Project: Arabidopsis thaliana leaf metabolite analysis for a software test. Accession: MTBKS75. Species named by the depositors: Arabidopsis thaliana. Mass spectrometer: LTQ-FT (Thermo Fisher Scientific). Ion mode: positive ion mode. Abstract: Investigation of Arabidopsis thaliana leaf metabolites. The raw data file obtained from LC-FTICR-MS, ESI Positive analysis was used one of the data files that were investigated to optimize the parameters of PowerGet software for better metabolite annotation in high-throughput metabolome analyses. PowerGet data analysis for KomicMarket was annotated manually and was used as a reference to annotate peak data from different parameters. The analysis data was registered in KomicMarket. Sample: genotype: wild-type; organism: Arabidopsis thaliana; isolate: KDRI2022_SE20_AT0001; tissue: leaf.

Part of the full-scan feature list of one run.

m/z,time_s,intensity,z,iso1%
856.454,2467,4.4e4,1,40
637.360,2467,4.2e4,-,-
405.238,2467,3.4e4,2,52
407.730,2467,2.9e4,2,58
405.257,2467,2.9e4,-,-
407.735,2467,1.7e4,-,-
793.495,2469,6.6e4,1,48
613.411,2469,6.6e4,1,35
821.471,2469,6.4e4,1,58
815.480,2469,5.6e4,1,50
757.454,2469,4.3e4,-,-
396.739,2469,3.5e4,-,-
659.417,2469,3.4e4,-,-
631.411,2469,3.0e4,-,-
775.447,2469,2.7e4,-,-
839.430,2469,2.2e4,1,51
405.230,2469,2.1e4,-,-
407.716,2469,1.8e4,-,-
1120.733,2469,1.5e4,-,-
821.452,2469,1.3e4,-,-
1118.693,2469,1.2e4,-,-
396.726,2469,1.2e4,-,-
735.433,2471,5.9e4,1,55
838.534,2471,5.7e4,1,44
838.478,2471,3.0e4,-,-
981.546,2471,2.3e4,-,-
859.510,2471,1.7e4,-,-
858.525,2473,6.5e4,1,54
843.453,2473,3.0e4,-,-
718.442,2473,2.6e4,-,-
863.480,2473,2.0e4,-,-
753.482,2475,4.7e4,-,-
826.478,2475,4.1e4,1,43
376.231,2475,4.1e4,2,37
555.369,2475,3.9e4,-,-
663.375,2475,3.9e4,-,-
573.380,2475,3.2e4,1,56
358.712,2475,3.1e4,-,-
377.042,2475,2.9e4,-,-
999.577,2475,2.7e4,-,-
